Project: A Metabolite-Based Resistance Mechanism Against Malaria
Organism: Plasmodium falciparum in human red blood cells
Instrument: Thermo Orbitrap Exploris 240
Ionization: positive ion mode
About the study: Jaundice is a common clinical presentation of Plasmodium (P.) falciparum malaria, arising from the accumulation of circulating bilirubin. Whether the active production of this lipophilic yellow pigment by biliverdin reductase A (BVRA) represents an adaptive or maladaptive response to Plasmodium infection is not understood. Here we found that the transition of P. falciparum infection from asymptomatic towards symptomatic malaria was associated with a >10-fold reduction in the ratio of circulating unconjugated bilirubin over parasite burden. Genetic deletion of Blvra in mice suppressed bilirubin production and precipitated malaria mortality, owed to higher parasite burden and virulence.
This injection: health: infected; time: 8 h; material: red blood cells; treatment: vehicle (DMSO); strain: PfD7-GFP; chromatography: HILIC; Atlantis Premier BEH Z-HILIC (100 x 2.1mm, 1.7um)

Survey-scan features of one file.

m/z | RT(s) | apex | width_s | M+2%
797.3167 | 708 | 7.9e4 | 14 | -
357.2678 | 708 | 7.4e4 | 14 | -
387.0095 | 709 | 2.4e5 | 16 | -
393.0174 | 709 | 1.8e5 | 19 | -
189.1342 | 709 | 8.8e4 | 6 | -
191.1387 | 709 | 7.7e4 | 6 | -
309.1287 | 709 | 6.9e4 | 8 | -
890.5274 | 710 | 1.3e5 | 11 | -
490.2498 | 710 | 1.1e5 | 7 | -
372.0390 | 710 | 1.1e5 | 16 | -
428.0269 | 710 | 1.0e5 | 16 | -
408.9914 | 710 | 8.0e4 | 20 | -
349.0381 | 710 | 7.4e4 | 7 | -
214.6466 | 711 | 6.4e5 | 11 | -
719.0819 | 711 | 2.5e5 | 11 | -
890.8823 | 711 | 2.0e5 | 8 | -
796.9470 | 711 | 1.7e5 | 6 | -
118.0860 | 711 | 5.0e5 | 71 | -
619.3523 | 711 | 3.6e5 | 40 | -
358.2463 | 711 | 3.4e5 | 15 | -
357.2635 | 711 | 2.1e5 | 13 | -
428.2858 | 711 | 1.8e5 | 11 | -
841.2218 | 711 | 1.8e5 | 15 | -
303.0674 | 711 | 1.1e5 | 7 | -
521.0671 | 711 | 8.0e4 | 12 | -
394.1115 | 711 | 7.6e4 | 14 | -
841.6671 | 711 | 7.0e4 | 15 | -
482.0909 | 712 | 4.1e5 | 7 | -
841.1107 | 712 | 1.4e5 | 17 | -
350.0508 | 712 | 1.3e5 | 11 | -
486.1044 | 712 | 8.5e4 | 7 | -
432.0558 | 712 | 7.1e4 | 6 | -
180.1313 | 712 | 7.0e4 | 4 | -
194.1172 | 713 | 4.1e5 | 13 | -
138.0579 | 713 | 2.0e5 | 7 | -
841.0544 | 713 | 1.3e5 | 6 | -
520.0376 | 713 | 6.9e4 | 9 | -
296.1157 | 714 | 7.2e4 | 6 | -
75.0996 | 715 | 5.6e5 | 17 | -
232.9613 | 715 | 7.9e4 | 8 | -
619.6866 | 716 | 2.1e5 | 41 | -
205.0815 | 716 | 1.3e5 | 7 | -
273.9878 | 716 | 7.9e4 | 6 | -
203.1386 | 716 | 7.5e4 | 7 | -
336.1395 | 717 | 2.1e5 | 7 | -
620.0210 | 717 | 9.1e4 | 33 | -
249.1076 | 718 | 4.9e5 | 6 | -
194.1172 | 718 | 3.8e5 | 12 | -
156.0794 | 724 | 2.2e5 | 8 | -
797.1057 | 724 | 1.5e5 | 12 | -
156.0815 | 724 | 9.5e4 | 6 | -
156.0716 | 724 | 7.9e4 | 9 | -
253.1291 | 724 | 7.8e4 | 7 | -
162.0992 | 724 | 7.5e4 | 5 | -
843.8900 | 724 | 6.8e4 | 8 | -
175.1438 | 724 | 5.1e5 | 6 | -
504.1230 | 724 | 2.4e5 | 10 | -
200.0403 | 724 | 1.2e5 | 11 | -
526.1048 | 724 | 9.2e4 | 10 | -
240.0288 | 724 | 7.7e4 | 10 | -
843.7773 | 724 | 6.6e4 | 9 | -
254.9933 | 725 | 3.8e5 | 8 | -
123.0550 | 725 | 2.9e5 | 24 | -
157.0735 | 725 | 2.3e5 | 9 | -
203.2226 | 725 | 1.4e5 | 12 | -
110.0710 | 726 | 6.2e5 | 9 | -
115.0878 | 726 | 4.2e5 | 10 | -
619.0179 | 726 | 3.6e5 | 39 | -
258.0015 | 726 | 1.5e5 | 9 | -
184.0785 | 726 | 1.5e5 | 8 | -
274.1029 | 726 | 1.4e5 | 6 | -
194.0323 | 726 | 1.3e5 | 7 | -
796.8418 | 726 | 8.1e4 | 5 | -
113.1071 | 727 | 4.0e5 | 19 | -
161.0932 | 727 | 1.8e5 | 10 | -
306.1290 | 727 | 1.3e5 | 6 | -
261.0134 | 727 | 7.7e4 | 8 | -
163.0935 | 727 | 7.2e4 | 10 | -
490.2498 | 728 | 3.7e5 | 7 | -
156.0732 | 728 | 1.3e5 | 6 | -
111.0550 | 728 | 1.0e5 | 14 | -
348.1395 | 728 | 1.0e5 | 6 | -
799.3169 | 728 | 6.7e4 | 6 | -
260.1964 | 728 | 6.7e4 | 7 | -
890.7640 | 729 | 2.7e5 | 7 | -
73.7909 | 730 | 1.7e5 | 6 | -
189.1518 | 730 | 1.3e5 | 5 | -
843.6663 | 730 | 6.7e4 | 9 | -
130.0860 | 731 | 4.0e5 | 9 | -
191.0659 | 731 | 9.3e4 | 7 | -
84.0806 | 731 | 7.0e4 | 8 | -
796.7885 | 731 | 6.6e4 | 17 | -
708.0789 | 732 | 9.4e4 | 17 | -
73.7910 | 733 | 4.1e5 | 3 | -
841.5002 | 733 | 2.8e5 | 6 | -
890.9405 | 733 | 2.0e5 | 7 | -
574.0935 | 733 | 1.6e5 | 7 | -
891.1755 | 733 | 9.1e4 | 8 | -
799.4214 | 733 | 6.9e4 | 12 | -
796.8942 | 735 | 1.4e5 | 17 | -
757.4500 | 735 | 7.1e4 | 16 | -
664.1444 | 736 | 1.3e5 | 4 | -
757.2505 | 736 | 1.0e5 | 12 | -
375.1980 | 737 | 1.5e5 | 7 | -
757.1496 | 737 | 9.4e4 | 6 | -
690.5703 | 737 | 8.0e4 | 7 | -
172.0714 | 737 | 7.7e4 | 9 | -
292.0575 | 737 | 2.0e5 | 7 | -
702.0714 | 737 | 1.7e5 | 12 | -
383.1489 | 737 | 1.5e5 | 8 | -
797.0001 | 737 | 1.4e5 | 8 | -
841.0549 | 737 | 1.1e5 | 18 | -
332.5612 | 738 | 5.1e5 | 5 | -
184.0730 | 738 | 3.6e5 | 6 | -
335.0633 | 738 | 3.3e5 | 8 | -
73.9025 | 738 | 3.3e5 | 6 | -
239.1056 | 738 | 3.3e5 | 7 | -
228.1954 | 738 | 2.7e5 | 9 | -
797.1057 | 738 | 2.2e5 | 8 | -
657.3719 | 738 | 2.0e5 | 11 | -
797.2640 | 738 | 1.6e5 | 8 | -
263.0522 | 738 | 1.5e5 | 15 | -
841.6115 | 738 | 1.4e5 | 14 | -
188.1277 | 738 | 1.2e5 | 8 | -
136.0615 | 738 | 1.2e5 | 217 | -
605.3255 | 738 | 1.1e5 | 10 | -
763.0314 | 738 | 1.1e5 | 9 | -
287.0802 | 738 | 8.9e4 | 16 | -
797.4219 | 738 | 7.2e4 | 15 | -
759.3515 | 738 | 6.8e4 | 17 | -
542.0674 | 738 | 6.8e4 | 6 | -
168.0685 | 738 | 6.8e4 | 9 | -
306.1290 | 739 | 3.5e5 | 7 | -
194.1171 | 739 | 3.1e5 | 4 | -
170.1172 | 739 | 2.1e5 | 8 | -
425.1958 | 739 | 1.5e5 | 10 | -
683.0883 | 739 | 1.4e5 | 8 | -
890.4690 | 739 | 1.2e5 | 13 | -
247.0934 | 739 | 9.4e4 | 6 | -
125.0707 | 739 | 7.0e4 | 284 | -
114.0659 | 740 | 3.3e5 | 359 | -
656.8815 | 740 | 9.1e4 | 14 | -
857.4677 | 740 | 8.2e4 | 10 | -
890.7050 | 741 | 2.9e5 | 16 | -
757.1998 | 741 | 2.2e5 | 7 | -
205.0815 | 741 | 1.1e5 | 7 | -
274.1869 | 741 | 9.0e4 | 7 | -
843.7786 | 741 | 8.0e4 | 7 | -
360.2235 | 742 | 1.8e5 | 8 | -
298.1504 | 742 | 1.1e5 | 13 | -
253.0814 | 742 | 1.1e5 | 8 | -
757.3508 | 742 | 9.7e4 | 26 | -
205.1543 | 743 | 1.6e5 | 7 | -
522.2019 | 743 | 1.3e5 | 7 | -
234.0869 | 743 | 8.5e4 | 10 | -
799.1050 | 743 | 7.5e4 | 8 | -
621.8547 | 745 | 1.2e5 | 16 | -
278.0800 | 746 | 5.4e5 | 6 | -
194.1172 | 746 | 3.7e5 | 7 | -
240.1802 | 746 | 1.3e5 | 40 | -
371.0357 | 747 | 8.1e4 | 22 | -
194.1171 | 750 | 3.5e5 | 6 | -
274.1030 | 754 | 1.5e5 | 7 | -
799.2636 | 754 | 7.9e4 | 5 | -
103.1227 | 754 | 7.8e4 | 41 | -
194.1172 | 756 | 3.3e5 | 5 | -
796.3148 | 756 | 6.9e4 | 13 | -
841.7233 | 757 | 1.1e5 | 4 | -
360.2236 | 759 | 1.1e5 | 7 | -
298.1006 | 760 | 9.2e4 | 6 | -
725.4004 | 762 | 8.9e4 | 26 | -
890.4105 | 762 | 7.9e4 | 8 | -
799.4746 | 762 | 6.7e4 | 16 | -
191.0659 | 763 | 2.1e5 | 7 | -
721.2871 | 763 | 6.8e4 | 7 | -
843.6673 | 765 | 9.1e4 | 15 | -
213.0900 | 766 | 1.2e5 | 8 | -
263.0870 | 767 | 7.1e4 | 11 | -
243.1573 | 768 | 1.4e5 | 11 | -
799.1578 | 768 | 7.3e4 | 11 | -
799.3693 | 770 | 7.4e4 | 6 | -
797.4221 | 771 | 9.4e4 | 13 | -
843.5539 | 773 | 1.1e5 | 6 | -
219.1336 | 773 | 9.2e4 | 7 | -
263.0822 | 773 | 6.8e4 | 7 | -
890.5284 | 774 | 1.9e5 | 6 | -
203.2227 | 774 | 1.4e5 | 11 | -
841.7792 | 775 | 1.1e5 | 10 | -
843.7211 | 776 | 1.1e5 | 4 | -
842.4998 | 776 | 6.8e4 | 8 | -
759.3007 | 777 | 9.0e4 | 6 | -
189.1594 | 777 | 7.5e4 | 5 | -
797.3168 | 777 | 2.2e5 | 4 | -
374.3007 | 777 | 1.2e5 | 39 | -
498.2549 | 777 | 7.1e4 | 6 | -
142.0261 | 778 | 5.3e5 | 28 | -
118.0860 | 778 | 5.2e5 | 192 | -
298.0963 | 778 | 1.3e5 | 6 | -
614.6807 | 779 | 2.3e5 | 23 | -
461.2711 | 779 | 2.2e5 | 7 | -
495.1008 | 779 | 2.2e5 | 6 | -
843.7786 | 779 | 1.2e5 | 19 | -
221.0764 | 779 | 7.1e4 | 6 | -
70.0650 | 780 | 1.5e5 | 6 | -
890.4696 | 780 | 1.4e5 | 23 | -
260.0525 | 780 | 1.3e5 | 6 | -
344.0653 | 780 | 1.2e5 | 6 | -
757.6013 | 780 | 8.0e4 | 6 | -
647.2303 | 781 | 1.3e5 | 6 | -
846.6647 | 781 | 8.5e4 | 16 | -
175.1128 | 782 | 2.9e5 | 8 | -
614.3463 | 782 | 2.4e5 | 21 | -
799.3165 | 782 | 1.1e5 | 17 | -
757.5509 | 782 | 1.0e5 | 11 | -
311.0513 | 782 | 6.9e4 | 13 | -
295.0773 | 783 | 2.9e5 | 12 | -
779.4260 | 783 | 1.9e5 | 6 | -
757.2007 | 783 | 1.7e5 | 13 | -
779.7001 | 783 | 1.3e5 | 6 | -
857.1680 | 783 | 1.2e5 | 15 | -
896.6460 | 783 | 1.1e5 | 11 | -
893.2352 | 783 | 1.0e5 | 10 | -
843.8353 | 783 | 1.0e5 | 9 | -
840.6103 | 783 | 9.1e4 | 7 | -
798.1044 | 783 | 7.9e4 | 15 | -
889.7054 | 783 | 7.9e4 | 8 | -
759.4008 | 783 | 7.8e4 | 13 | -
342.6239 | 783 | 7.3e4 | 8 | -
851.9714 | 783 | 7.1e4 | 24 | -
890.9409 | 784 | 3.7e5 | 4 | -
70.0650 | 784 | 3.5e5 | 8 | -
841.6122 | 784 | 2.3e5 | 8 | -
182.1358 | 784 | 1.6e5 | 6 | -
721.3831 | 784 | 1.6e5 | 11 | -
796.2095 | 784 | 1.6e5 | 8 | -
114.0547 | 784 | 1.4e5 | 84 | -
129.1133 | 784 | 1.2e5 | 7 | -
799.2108 | 784 | 1.1e5 | 13 | -
213.0745 | 784 | 1.1e5 | 12 | -
847.1654 | 784 | 1.0e5 | 3 | -
896.5270 | 784 | 9.2e4 | 19 | -
802.2619 | 784 | 7.9e4 | 16 | -
180.1353 | 785 | 5.3e5 | 6 | -
116.0704 | 785 | 4.8e5 | 8 | -
158.0922 | 785 | 4.8e5 | 7 | -
852.1387 | 785 | 2.2e5 | 6 | -
157.1081 | 785 | 2.0e5 | 6 | -
757.4013 | 785 | 1.7e5 | 9 | -
797.3171 | 785 | 1.7e5 | 7 | -
779.5170 | 785 | 1.5e5 | 7 | -
567.1653 | 785 | 1.5e5 | 7 | -
846.7771 | 785 | 1.4e5 | 8 | -
112.0867 | 785 | 1.1e5 | 7 | -
840.4987 | 785 | 1.0e5 | 11 | -
893.1750 | 785 | 9.7e4 | 7 | -
621.3182 | 785 | 7.4e4 | 4 | -
757.5020 | 785 | 7.1e4 | 9 | -
130.0973 | 786 | 4.0e5 | 8 | -
447.2067 | 786 | 2.5e5 | 7 | -
757.2512 | 786 | 2.0e5 | 6 | -
355.2502 | 786 | 2.0e5 | 7 | -
843.6669 | 786 | 1.8e5 | 4 | -
779.6087 | 786 | 1.5e5 | 9 | -
852.4732 | 786 | 1.3e5 | 9 | -
893.3529 | 786 | 1.2e5 | 4 | -
688.5467 | 786 | 1.2e5 | 8 | -
843.4422 | 786 | 7.4e4 | 8 | -
393.3384 | 786 | 7.0e4 | 47 | -
469.1887 | 786 | 6.7e4 | 7 | -
604.9723 | 786 | 6.7e4 | 10 | -
175.1137 | 787 | 5.3e5 | 7 | 22
197.1005 | 787 | 4.0e5 | 10 | -
74.0973 | 787 | 2.3e5 | 5 | -
127.0976 | 787 | 1.8e5 | 8 | -
375.2232 | 787 | 1.5e5 | 6 | -
757.1008 | 787 | 1.2e5 | 17 | -
896.7043 | 787 | 1.1e5 | 10 | -
802.2096 | 787 | 1.1e5 | 8 | -
218.9838 | 787 | 1.1e5 | 47 | -
896.3504 | 787 | 8.9e4 | 8 | -
779.7906 | 787 | 8.5e4 | 11 | -
759.6016 | 787 | 8.0e4 | 8 | -
194.1172 | 788 | 4.5e5 | 115 | -
890.9993 | 788 | 2.7e5 | 5 | -
757.1505 | 788 | 2.3e5 | 4 | -
891.0590 | 788 | 1.6e5 | 13 | -
857.3682 | 788 | 1.6e5 | 7 | -
852.3063 | 788 | 1.1e5 | 9 | -
510.1585 | 788 | 8.8e4 | 7 | -
227.1135 | 788 | 7.3e4 | 8 | -
508.0021 | 788 | 7.2e4 | 83 | -
891.1782 | 789 | 7.7e4 | 13 | -
273.1382 | 790 | 6.9e4 | 51 | -
188.9573 | 791 | 1.2e5 | 21 | -
332.8842 | 791 | 8.4e4 | 13 | -
335.9311 | 791 | 6.6e4 | 15 | -
430.8610 | 791 | 2.1e5 | 12 | -
841.6670 | 791 | 1.2e5 | 31 | -
190.9569 | 791 | 1.1e5 | 21 | -
846.6091 | 791 | 6.8e4 | 9 | -
249.0713 | 792 | 1.7e5 | 9 | -
248.0872 | 792 | 1.1e5 | 8 | -
373.9108 | 792 | 8.5e4 | 15 | -
215.6180 | 794 | 1.1e5 | 7 | -
308.0637 | 795 | 1.7e5 | 7 | -
430.2289 | 795 | 1.3e5 | 7 | -
375.3211 | 796 | 1.5e5 | 16 | -
275.9341 | 796 | 7.4e4 | 27 | -
358.0292 | 798 | 1.7e5 | 13 | -
846.6650 | 798 | 7.2e4 | 7 | -
797.8943 | 800 | 7.3e4 | 11 | -
84.0806 | 802 | 5.8e5 | 11 | -
799.3169 | 802 | 1.2e5 | 11 | -
89.0973 | 802 | 9.9e4 | 12 | -
797.3696 | 803 | 1.8e5 | 6 | -
169.0945 | 803 | 1.8e5 | 10 | -
857.5686 | 803 | 1.2e5 | 8 | -
846.8319 | 803 | 8.3e4 | 12 | -
147.1156 | 803 | 7.0e4 | 7 | -
757.6020 | 803 | 6.7e4 | 11 | -
485.1983 | 804 | 5.2e5 | 10 | -
779.5172 | 804 | 1.5e5 | 12 | -
896.4089 | 804 | 1.3e5 | 6 | -
161.1282 | 804 | 1.0e5 | 4 | -
335.0733 | 804 | 7.0e4 | 7 | -
587.1480 | 804 | 6.8e4 | 7 | -
136.1062 | 804 | 2.3e5 | 7 | -
156.0765 | 804 | 1.5e5 | 6 | -
482.1526 | 804 | 1.5e5 | 8 | -
129.1020 | 804 | 1.4e5 | 11 | -
857.3679 | 804 | 1.3e5 | 7 | -
857.4685 | 804 | 1.3e5 | 8 | -
152.1293 | 804 | 1.1e5 | 6 | -
779.6082 | 804 | 1.1e5 | 7 | -
779.4262 | 804 | 1.1e5 | 14 | -
148.1096 | 804 | 1.0e5 | 7 | -
293.2180 | 804 | 7.4e4 | 7 | -
757.1004 | 805 | 1.9e5 | 8 | -
843.6673 | 805 | 1.6e5 | 6 | -
857.2673 | 805 | 1.2e5 | 9 | -
839.0527 | 805 | 1.1e5 | 6 | -
721.0483 | 805 | 1.1e5 | 7 | -
779.6993 | 805 | 1.0e5 | 7 | -
502.2500 | 805 | 1.0e5 | 6 | -
838.9980 | 805 | 9.9e4 | 8 | -
251.6287 | 805 | 7.4e4 | 5 | -
757.6518 | 805 | 7.2e4 | 6 | -
896.7628 | 805 | 6.8e4 | 21 | -
779.8823 | 805 | 6.7e4 | 7 | -
857.6685 | 806 | 1.4e5 | 7 | -
799.2119 | 806 | 1.3e5 | 9 | -
896.2333 | 806 | 9.2e4 | 7 | -
86.0962 | 808 | 3.0e5 | 10 | -
103.1227 | 808 | 2.6e5 | 9 | -
842.4984 | 808 | 8.3e4 | 10 | -
838.9413 | 809 | 8.8e4 | 8 | -
840.9436 | 809 | 7.9e4 | 15 | -
759.5514 | 810 | 7.1e4 | 15 | -
721.4301 | 811 | 8.6e4 | 26 | -
889.9983 | 811 | 8.5e4 | 7 | -
842.6097 | 811 | 8.2e4 | 6 | -
798.2104 | 811 | 7.1e4 | 10 | -
205.1179 | 812 | 2.3e5 | 7 | -
375.3211 | 812 | 1.8e5 | 13 | -
262.1393 | 813 | 1.5e5 | 12 | -
249.0449 | 813 | 9.6e4 | 6 | -
799.1049 | 813 | 8.3e4 | 4 | -
305.1087 | 813 | 7.0e4 | 7 | -
349.2075 | 815 | 1.7e5 | 6 | -
846.7761 | 815 | 1.1e5 | 13 | -
364.0647 | 815 | 9.3e4 | 13 | -
796.3144 | 815 | 8.5e4 | 8 | -
796.0510 | 816 | 9.2e4 | 6 | -
511.0956 | 816 | 7.3e4 | 6 | -
337.1712 | 817 | 5.4e5 | 11 | -
794.7882 | 817 | 7.0e4 | 9 | -
842.0553 | 817 | 6.7e4 | 9 | -
758.7996 | 817 | 6.7e4 | 7 | -
846.6100 | 817 | 7.0e4 | 21 | -
721.5264 | 817 | 6.7e4 | 6 | -
723.2396 | 818 | 9.3e4 | 10 | -
839.4423 | 818 | 8.1e4 | 8 | -
243.0260 | 818 | 7.4e4 | 21 | -
261.0366 | 819 | 7.6e4 | 18 | -
840.6087 | 819 | 7.0e4 | 6 | -
191.1023 | 820 | 1.2e5 | 9 | -
846.8868 | 820 | 1.2e5 | 11 | -
374.3007 | 820 | 1.1e5 | 9 | -
842.1670 | 820 | 1.0e5 | 13 | -
889.9384 | 820 | 9.2e4 | 3 | -
892.9989 | 820 | 6.9e4 | 14 | -
273.0366 | 821 | 8.4e4 | 18 | -
850.1666 | 821 | 7.5e4 | 4 | -
219.0049 | 822 | 7.5e4 | 16 | -
757.3513 | 823 | 5.1e5 | 4 | -
843.8342 | 823 | 2.1e5 | 6 | -
840.4434 | 823 | 1.4e5 | 7 | -
759.2512 | 823 | 1.4e5 | 4 | -
757.6015 | 823 | 1.1e5 | 7 | -
891.5832 | 823 | 9.8e4 | 9 | -
